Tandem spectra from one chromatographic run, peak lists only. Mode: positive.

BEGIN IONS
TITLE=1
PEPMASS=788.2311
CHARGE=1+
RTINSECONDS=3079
744.520 999
646.546 778
603.591 691
647.542 378
745.527 294
184.021 149
664.698 83
355.084 79
743.763 76
728.528 72
371.078 63
645.538 52
729.540 48
770.602 41
445.123 39
429.099 31
185.029 20
581.238 17
267.075 16
769.737 16
604.649 15
665.765 14
END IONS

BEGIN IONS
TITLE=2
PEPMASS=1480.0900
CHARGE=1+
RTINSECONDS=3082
748.582 999
732.595 515
747.797 158
746.555 125
1421.192 100
762.594 78
931.558 48
733.677 44
730.672 34
1113.824 31
915.780 25
749.411 21
1126.815 16
734.761 12
761.687 12
END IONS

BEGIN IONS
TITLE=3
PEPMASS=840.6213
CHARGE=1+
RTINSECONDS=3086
655.605 999
699.568 289
782.614 192
822.540 34
656.579 19
780.623 17
184.039 14
653.649 11
742.701 10
END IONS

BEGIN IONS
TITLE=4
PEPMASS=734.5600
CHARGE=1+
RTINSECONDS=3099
183.995 999
184.994 270
185.979 115
478.298 12
END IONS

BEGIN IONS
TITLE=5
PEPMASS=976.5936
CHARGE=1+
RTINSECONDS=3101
958.779 999
648.659 254
898.668 253
877.962 233
932.733 221
754.888 215
720.384 209
792.971 201
708.551 189
709.624 183
749.807 183
941.886 172
637.619 172
717.568 149
376.266 143
617.033 140
569.068 131
865.049 124
513.477 116
917.693 115
495.391 112
691.594 112
END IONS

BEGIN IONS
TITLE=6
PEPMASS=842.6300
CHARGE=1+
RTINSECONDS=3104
657.668 999
784.672 671
656.707 174
824.592 139
783.653 130
655.714 100
701.620 82
184.029 77
782.762 69
658.650 30
825.690 21
660.576 20
806.732 16
586.395 14
744.720 14
700.751 14
797.035 13
781.791 12
END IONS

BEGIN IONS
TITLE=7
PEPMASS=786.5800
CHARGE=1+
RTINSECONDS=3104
184.073 999
185.077 364
186.078 360
645.484 166
187.081 71
164.008 63
120.966 48
623.502 47
125.000 45
743.463 12
188.082 11
127.004 11
104.107 10
END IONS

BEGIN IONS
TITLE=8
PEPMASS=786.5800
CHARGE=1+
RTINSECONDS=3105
743.534 999
184.012 893
645.529 762
184.993 357
186.003 352
186.992 111
727.612 75
663.598 55
478.474 28
744.478 17
499.446 17
646.185 16
768.615 15
188.110 11
623.634 10
END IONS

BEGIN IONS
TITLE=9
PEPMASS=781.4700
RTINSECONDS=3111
722.531 999
721.617 358
598.541 129
184.033 113
597.568 74
723.557 29
763.712 24
184.960 14
640.585 13
599.765 13
END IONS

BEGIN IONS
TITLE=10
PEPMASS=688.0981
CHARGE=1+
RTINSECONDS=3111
564.641 999
628.573 903
629.572 717
547.527 654
184.109 586
357.163 535
355.041 466
373.149 431
371.327 421
431.178 409
433.167 379
671.492 338
669.657 326
670.633 311
593.309 293
432.184 265
356.153 226
372.434 163
627.727 150
642.695 139
429.074 138
599.499 128
END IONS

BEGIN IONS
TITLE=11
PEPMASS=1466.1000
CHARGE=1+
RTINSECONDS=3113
733.610 999
732.617 546
734.612 526
747.632 121
748.637 88
746.673 75
916.762 48
1407.230 44
917.708 39
915.721 22
735.253 21
819.833 12
818.716 10
END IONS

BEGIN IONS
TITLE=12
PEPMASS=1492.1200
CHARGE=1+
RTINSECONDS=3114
759.652 999
733.636 842
760.630 587
732.623 541
758.655 508
734.616 457
773.648 120
747.646 116
1433.156 105
748.642 93
746.654 87
774.729 80
772.645 73
942.745 58
916.655 55
943.757 37
917.750 29
941.691 22
915.748 19
784.735 18
1432.297 17
785.606 15
END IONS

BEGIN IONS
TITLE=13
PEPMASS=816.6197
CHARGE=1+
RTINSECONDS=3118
675.584 999
758.634 823
631.590 425
184.010 144
798.745 94
757.556 72
756.607 63
629.683 45
630.640 24
759.703 18
797.877 18
603.646 18
185.022 16
676.650 16
780.592 15
632.523 13
END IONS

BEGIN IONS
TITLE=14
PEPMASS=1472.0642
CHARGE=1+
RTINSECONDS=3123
740.743 999
714.578 871
732.547 755
758.568 615
690.484 546
755.596 501
706.625 375
1348.161 322
1370.378 292
1412.946 284
927.778 281
774.764 281
965.530 256
782.646 226
739.538 221
1331.059 190
889.756 165
844.020 163
734.263 163
798.713 155
1215.619 141
707.754 129
END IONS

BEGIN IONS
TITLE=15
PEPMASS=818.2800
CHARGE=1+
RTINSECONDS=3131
503.115 999
741.146 675
429.080 631
280.987 438
755.213 409
445.099 391
371.139 384
676.607 309
355.071 290
677.556 268
519.241 158
184.063 157
341.036 96
800.539 81
633.681 78
759.658 67
430.033 44
501.929 41
758.619 39
632.862 39
649.542 37
725.384 37
END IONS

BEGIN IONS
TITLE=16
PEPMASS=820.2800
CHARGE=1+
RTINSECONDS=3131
505.090 999
743.058 823
761.571 598
757.225 415
503.153 410
183.973 340
504.161 307
760.639 294
447.195 278
430.156 256
431.138 249
429.114 245
280.987 232
802.594 225
371.266 192
801.724 180
355.109 166
373.133 160
445.154 134
282.089 125
357.102 123
446.244 118
END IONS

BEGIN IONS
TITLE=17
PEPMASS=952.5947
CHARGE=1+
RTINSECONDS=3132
934.959 999
893.570 643
677.388 218
929.982 213
723.396 192
607.316 179
811.238 175
353.247 165
651.604 162
761.647 157
698.092 156
526.443 147
354.097 126
538.338 120
890.891 108
654.604 102
325.105 97
679.613 97
303.313 94
808.896 94
785.815 87
559.901 83
END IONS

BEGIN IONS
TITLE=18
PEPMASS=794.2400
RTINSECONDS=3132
745.126 999
184.042 416
507.136 345
652.619 301
505.144 261
759.287 246
506.189 220
431.119 168
653.595 150
432.227 133
447.177 129
283.082 103
433.135 101
504.158 98
373.136 98
357.132 96
651.649 85
282.057 74
448.231 73
185.094 65
523.205 64
449.220 61
END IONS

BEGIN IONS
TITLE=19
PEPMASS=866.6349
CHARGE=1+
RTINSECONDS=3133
681.738 999
725.605 361
848.639 236
808.737 196
184.106 147
807.586 98
806.656 89
650.524 63
648.500 51
785.749 47
784.430 45
830.482 44
690.539 41
653.592 40
781.636 39
768.641 39
803.637 31
625.722 30
849.463 25
610.411 25
593.373 25
599.649 24
END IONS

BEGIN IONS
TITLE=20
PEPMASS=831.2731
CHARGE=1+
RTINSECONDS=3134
647.499 999
146.982 892
184.073 693
648.504 467
625.517 172
771.492 103
626.524 78
339.289 75
772.495 47
489.238 28
185.078 19
95.086 18
125.000 18
441.237 16
515.258 15
117.070 15
109.101 14
131.083 13
478.327 13
467.248 13
266.852 11
END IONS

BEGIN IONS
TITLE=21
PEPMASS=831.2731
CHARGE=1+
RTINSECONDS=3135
771.533 999
772.511 511
647.552 146
648.568 83
183.995 24
812.617 22
813.569 21
773.430 18
END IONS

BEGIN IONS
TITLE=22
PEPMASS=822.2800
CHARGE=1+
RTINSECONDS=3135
745.195 999
762.505 995
505.134 727
507.194 681
804.576 616
759.265 582
183.981 543
506.133 519
763.525 504
431.072 347
283.039 302
744.182 207
432.195 207
803.627 205
281.072 204
355.097 180
447.191 179
430.171 177
433.190 176
504.240 175
448.176 172
374.156 170
END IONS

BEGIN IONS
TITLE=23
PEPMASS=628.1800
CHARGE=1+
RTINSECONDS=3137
237.079 999
239.076 468
238.080 276
341.304 68
311.097 44
357.067 30
184.073 27
355.071 24
95.086 24
313.096 23
119.086 20
356.068 16
91.054 16
203.179 13
133.101 13
223.063 13
105.070 12
312.097 12
123.117 10
END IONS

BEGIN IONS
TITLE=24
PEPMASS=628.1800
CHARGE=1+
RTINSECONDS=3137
237.040 999
239.006 550
341.245 467
238.001 354
311.088 147
313.073 137
610.867 125
342.272 101
312.034 66
579.184 61
203.135 26
207.062 21
269.254 19
609.531 19
355.149 14
357.100 14
339.334 11
596.206 11
END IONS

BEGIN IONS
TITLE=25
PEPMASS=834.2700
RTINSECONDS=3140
184.021 999
649.537 167
774.588 138
816.640 114
206.961 62
184.988 49
815.795 41
627.634 33
747.618 32
650.611 31
775.771 29
355.105 28
446.331 28
648.651 25
628.623 24
799.116 21
356.046 21
554.430 18
773.635 16
207.933 15
503.183 15
817.661 13
END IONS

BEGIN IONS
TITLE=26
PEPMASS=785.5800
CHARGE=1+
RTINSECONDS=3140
184.073 999
185.077 296
186.078 199
125.000 80
187.081 22
104.107 13
127.004 13
98.984 13
END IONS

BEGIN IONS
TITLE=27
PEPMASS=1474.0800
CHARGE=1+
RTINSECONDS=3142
732.684 999
758.672 667
941.746 553
1415.111 552
742.647 534
716.894 531
754.646 479
1332.911 366
808.734 358
772.772 250
915.583 203
1261.096 202
1376.335 194
824.692 192
759.552 179
743.381 164
715.667 160
1455.839 156
796.609 148
740.861 134
682.564 122
571.510 119
END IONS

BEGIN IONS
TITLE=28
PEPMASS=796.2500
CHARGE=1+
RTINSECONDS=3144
184.073 999
613.479 160
162.956 114
185.077 65
198.089 65
737.460 54
575.503 25
125.000 22
186.078 21
146.981 20
END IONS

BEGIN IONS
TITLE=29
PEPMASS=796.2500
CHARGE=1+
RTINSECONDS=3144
737.551 999
747.203 340
761.265 151
507.237 129
183.992 112
736.697 96
508.147 71
746.354 70
506.197 69
509.225 67
613.608 65
433.157 52
655.669 51
753.547 43
505.152 43
431.086 39
283.104 39
432.170 38
449.195 36
373.102 36
654.635 35
357.177 33
END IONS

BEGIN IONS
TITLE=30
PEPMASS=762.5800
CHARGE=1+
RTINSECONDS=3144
184.073 999
186.078 337
185.077 327
621.485 278
164.008 135
120.966 82
187.081 74
599.502 70
313.274 42
125.000 37
719.463 26
463.222 17
104.107 15
188.081 11
415.223 10
END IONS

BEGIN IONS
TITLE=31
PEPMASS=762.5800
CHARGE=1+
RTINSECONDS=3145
621.538 999
719.519 947
184.020 404
186.037 170
185.037 163
639.590 65
187.027 37
622.538 29
744.635 23
720.364 17
703.571 17
506.394 14
164.039 10
END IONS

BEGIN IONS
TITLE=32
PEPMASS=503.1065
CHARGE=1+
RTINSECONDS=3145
149.045 999
281.051 625
299.062 625
344.976 475
167.055 190
221.084 188
264.269 175
443.255 154
163.015 142
326.966 127
359.028 114
125.000 109
415.036 105
341.017 93
147.066 88
184.073 71
239.095 70
181.025 38
444.260 38
265.271 37
283.031 32
95.086 27
END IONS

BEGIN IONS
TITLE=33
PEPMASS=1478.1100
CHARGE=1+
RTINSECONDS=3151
758.607 999
720.605 985
772.620 152
734.630 129
1419.045 76
941.691 68
759.284 63
903.712 60
721.492 19
843.825 13
END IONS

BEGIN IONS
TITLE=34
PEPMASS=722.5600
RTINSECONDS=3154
184.073 999
185.077 229
186.078 107
146.982 65
125.000 30
598.489 15
576.506 12
104.107 10
END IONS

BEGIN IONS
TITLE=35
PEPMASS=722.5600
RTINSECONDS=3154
184.042 999
598.564 365
185.031 292
362.254 195
186.019 125
364.284 123
704.540 70
359.258 40
597.629 31
361.391 21
705.618 17
576.633 14
599.474 13
END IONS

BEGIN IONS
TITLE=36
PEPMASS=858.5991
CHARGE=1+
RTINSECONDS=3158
184.014 999
673.608 254
840.615 195
771.511 95
798.683 75
799.569 75
550.457 33
675.628 32
474.400 29
548.510 26
760.715 24
651.751 22
717.529 22
208.024 20
478.448 15
602.338 14
822.616 13
385.323 13
730.671 11
672.940 11
END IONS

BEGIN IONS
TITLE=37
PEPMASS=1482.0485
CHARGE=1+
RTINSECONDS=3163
760.682 999
723.625 957
759.535 886
721.631 812
722.685 803
761.631 624
720.657 466
762.761 408
773.800 197
766.580 182
1423.013 175
775.703 172
735.712 156
575.643 152
758.549 151
736.922 142
734.630 139
737.720 133
907.813 124
724.895 106
945.691 101
846.542 101
END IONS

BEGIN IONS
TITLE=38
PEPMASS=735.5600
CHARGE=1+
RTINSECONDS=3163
184.073 999
185.077 234
186.078 150
125.000 33
187.081 17
552.497 16
END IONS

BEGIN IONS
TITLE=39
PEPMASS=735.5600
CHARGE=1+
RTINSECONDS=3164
183.968 999
184.974 299
185.979 162
676.493 96
552.595 29
187.020 20
END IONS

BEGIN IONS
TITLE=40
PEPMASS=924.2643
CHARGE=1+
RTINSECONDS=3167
889.375 999
429.143 595
355.053 350
888.774 289
371.183 142
281.099 138
504.467 137
906.758 119
864.619 113
526.499 95
445.134 78
552.508 77
520.850 72
878.707 69
283.054 66
890.053 61
415.105 59
741.594 58
519.262 57
341.020 57
887.830 56
802.654 54
END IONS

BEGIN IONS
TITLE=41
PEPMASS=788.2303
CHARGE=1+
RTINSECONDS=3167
184.073 999
647.500 680
164.008 352
120.966 233
625.518 179
603.533 130
185.077 130
186.077 95
339.289 86
745.476 64
95.086 33
463.222 29
665.509 28
125.000 25
145.998 23
109.101 19
355.070 18
441.238 18
265.252 14
121.101 13
646.479 13
135.117 12
END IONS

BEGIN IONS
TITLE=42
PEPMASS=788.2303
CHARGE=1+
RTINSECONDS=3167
647.588 999
745.573 993
603.606 388
184.046 200
371.078 101
355.086 99
665.590 74
445.147 60
648.232 56
770.568 56
185.032 49
744.627 46
429.131 43
186.025 35
646.575 33
746.497 25
729.600 24
341.028 23
728.581 23
267.057 19
581.199 16
625.586 14
END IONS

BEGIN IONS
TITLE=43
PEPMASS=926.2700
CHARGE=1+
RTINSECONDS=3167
891.171 999
431.084 236
429.122 226
430.113 106
889.624 81
651.239 71
355.089 71
888.996 60
908.879 52
875.372 51
520.250 49
371.183 48
280.959 47
614.443 39
842.398 37
265.145 37
341.149 34
343.096 33
283.015 33
882.876 31
505.211 31
752.414 30
END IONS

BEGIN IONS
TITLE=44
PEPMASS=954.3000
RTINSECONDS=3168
429.145 999
430.132 919
891.242 874
431.103 872
355.079 769
356.163 408
371.127 386
447.233 347
357.091 336
373.160 259
372.146 241
281.095 202
445.451 196
505.169 183
341.118 169
446.223 168
890.198 138
504.196 109
343.092 106
342.187 103
223.046 102
652.594 101
END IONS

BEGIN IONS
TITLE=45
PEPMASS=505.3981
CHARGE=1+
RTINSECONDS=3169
487.531 999
283.053 778
460.315 711
280.997 522
488.793 482
417.102 334
184.140 281
282.038 272
343.107 222
496.962 194
445.339 163
221.131 146
447.337 114
341.969 113
416.049 92
418.088 79
415.015 74
442.359 70
265.210 69
433.420 69
461.336 66
223.076 63
END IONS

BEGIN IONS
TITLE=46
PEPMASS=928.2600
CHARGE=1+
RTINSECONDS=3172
893.345 999
892.604 273
431.198 153
357.126 145
432.112 90
283.107 56
446.325 45
353.111 43
653.237 40
269.150 40
373.055 39
356.235 36
430.218 35
280.993 34
868.570 33
522.095 31
447.185 28
358.024 27
433.314 26
268.213 26
343.095 23
372.258 20
END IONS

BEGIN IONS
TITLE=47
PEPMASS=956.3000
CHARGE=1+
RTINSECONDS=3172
431.089 999
893.146 652
373.114 643
432.229 523
356.059 461
357.025 460
429.107 392
355.163 373
430.154 338
447.146 222
433.200 220
359.067 183
372.155 176
358.075 163
340.996 150
522.464 131
891.986 122
371.060 115
223.070 110
268.111 106
344.978 88
342.366 88
END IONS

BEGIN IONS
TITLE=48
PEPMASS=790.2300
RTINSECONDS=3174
649.551 999
605.593 315
184.008 219
648.578 105
746.515 95
604.615 32
730.477 30
772.580 27
747.474 23
550.357 23
650.567 22
731.506 17
354.957 15
771.550 13
503.111 12
373.062 11
371.156 11
606.699 11
741.271 10
END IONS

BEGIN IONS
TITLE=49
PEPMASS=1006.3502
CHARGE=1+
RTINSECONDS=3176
866.421 999
988.482 925
997.033 913
849.712 798
987.806 754
784.669 707
947.563 694
889.477 642
864.901 608
789.744 540
907.909 536
971.016 527
628.799 511
809.706 488
645.611 471
604.697 448
494.267 433
414.980 429
871.922 415
736.552 415
510.431 409
596.631 373
END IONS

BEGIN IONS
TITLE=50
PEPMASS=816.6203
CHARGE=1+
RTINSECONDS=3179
675.586 999
758.680 402
631.660 337
184.055 61
798.604 48
676.300 41
630.806 29
757.678 22
629.787 15
756.667 12
759.752 11
773.680 11
END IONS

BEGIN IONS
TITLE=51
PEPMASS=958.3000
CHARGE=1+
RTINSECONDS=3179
895.218 999
433.161 539
357.121 460
431.153 456
432.182 259
449.243 244
358.150 221
359.143 193
343.050 170
430.177 161
450.262 132
375.048 129
374.220 119
429.215 118
285.028 116
448.048 107
360.245 105
435.194 101
342.104 100
372.068 97
269.008 92
940.492 90
END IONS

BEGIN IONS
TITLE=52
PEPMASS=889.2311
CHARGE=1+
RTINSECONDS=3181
807.680 999
806.668 755
829.511 531
355.097 521
871.624 444
870.635 444
629.667 438
844.631 421
429.121 416
804.705 250
831.574 203
353.222 202
586.897 198
758.670 197
704.738 179
403.411 177
830.735 166
785.610 165
802.723 151
733.501 151
660.620 120
820.681 118
END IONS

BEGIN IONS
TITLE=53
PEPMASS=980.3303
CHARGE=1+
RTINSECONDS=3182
962.200 999
429.076 554
804.821 467
962.814 466
281.112 437
503.125 344
415.163 217
526.544 213
780.860 206
922.336 197
355.110 184
937.001 172
920.437 169
577.918 148
944.733 141
611.339 130
648.605 128
950.379 127
675.349 120
266.176 119
921.484 117
963.681 111
END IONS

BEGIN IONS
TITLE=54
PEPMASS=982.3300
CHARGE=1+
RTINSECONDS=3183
964.281 999
965.044 835
431.165 824
429.122 721
267.019 583
641.752 534
759.455 474
937.006 447
341.147 444
757.045 400
503.210 397
806.573 377
783.435 361
707.301 337
921.986 321
506.414 297
281.106 296
415.210 270
743.391 248
653.237 243
801.082 239
283.307 236
END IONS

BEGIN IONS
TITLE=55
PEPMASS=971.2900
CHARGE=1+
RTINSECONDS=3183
955.107 999
824.442 668
911.500 659
925.741 556
749.317 552
774.827 505
927.757 461
282.240 435
941.722 410
355.331 362
897.586 334
629.542 323
600.858 322
818.786 316
449.312 310
912.432 302
609.433 299
956.370 287
715.681 270
362.250 250
944.000 232
713.657 223
END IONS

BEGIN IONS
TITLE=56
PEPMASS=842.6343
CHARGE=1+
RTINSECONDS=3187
657.668 999
784.668 391
701.631 388
783.571 181
656.674 143
184.045 106
655.651 95
824.740 78
782.582 64
305.993 54
659.598 35
636.716 33
207.077 33
658.860 31
586.385 19
635.701 17
702.654 14
825.710 14
629.764 14
502.400 12
744.683 11
823.729 11
END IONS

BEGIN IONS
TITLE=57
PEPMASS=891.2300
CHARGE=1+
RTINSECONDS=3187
873.723 999
806.682 637
831.635 441
872.731 282
705.816 266
830.798 260
832.489 260
431.091 234
720.629 159
805.733 151
742.398 148
706.970 136
608.209 133
828.601 121
809.628 113
429.230 109
700.756 108
856.014 107
354.035 105
708.632 105
803.646 105
355.053 93
END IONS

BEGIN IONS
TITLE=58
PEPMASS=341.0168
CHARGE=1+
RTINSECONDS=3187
341.018 999
324.987 632
91.057 20
326.966 8
END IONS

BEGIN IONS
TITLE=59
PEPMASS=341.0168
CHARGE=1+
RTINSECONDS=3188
324.963 999
341.012 635
323.270 43
322.216 37
73.095 34
326.930 20
267.194 15
325.898 14
281.261 13
299.136 11
END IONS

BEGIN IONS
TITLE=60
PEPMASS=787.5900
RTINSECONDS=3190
184.073 999
185.077 312
186.077 218
187.081 27
787.596 26
125.000 16
END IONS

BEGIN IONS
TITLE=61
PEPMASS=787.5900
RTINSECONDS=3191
184.004 999
185.006 335
186.056 245
647.555 82
646.509 81
745.549 56
744.566 46
728.548 26
187.025 25
769.721 25
602.602 23
523.425 20
503.405 14
770.557 14
505.495 13
504.403 13
659.548 12
524.444 11
END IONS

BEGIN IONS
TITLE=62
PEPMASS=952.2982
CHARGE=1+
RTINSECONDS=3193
429.086 999
355.125 764
889.356 430
371.115 265
445.160 229
341.106 189
281.101 104
503.211 95
888.688 87
267.207 83
519.215 74
593.147 34
250.994 27
207.030 25
458.440 24
371.958 23
520.197 22
415.094 20
388.453 19
284.943 18
325.345 15
416.028 14
END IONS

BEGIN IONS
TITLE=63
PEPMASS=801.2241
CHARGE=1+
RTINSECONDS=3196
184.001 999
782.639 826
783.678 518
659.564 470
757.623 417
741.530 386
742.663 302
660.540 285
414.324 275
758.557 209
382.105 138
678.492 136
617.578 87
415.299 86
743.616 73
185.082 70
387.303 64
616.622 52
412.294 36
600.561 34
677.630 34
756.700 33
END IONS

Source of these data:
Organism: Mus musculus
Mass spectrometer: LTQ Orbitrap Velos
Study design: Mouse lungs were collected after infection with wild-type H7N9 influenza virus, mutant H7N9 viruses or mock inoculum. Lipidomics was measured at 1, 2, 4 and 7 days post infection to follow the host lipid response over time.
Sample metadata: material: lung; method: lipidomics LC-MS/MS positive mode, LTQ Orbitrap Velos; time: 4 days
Study: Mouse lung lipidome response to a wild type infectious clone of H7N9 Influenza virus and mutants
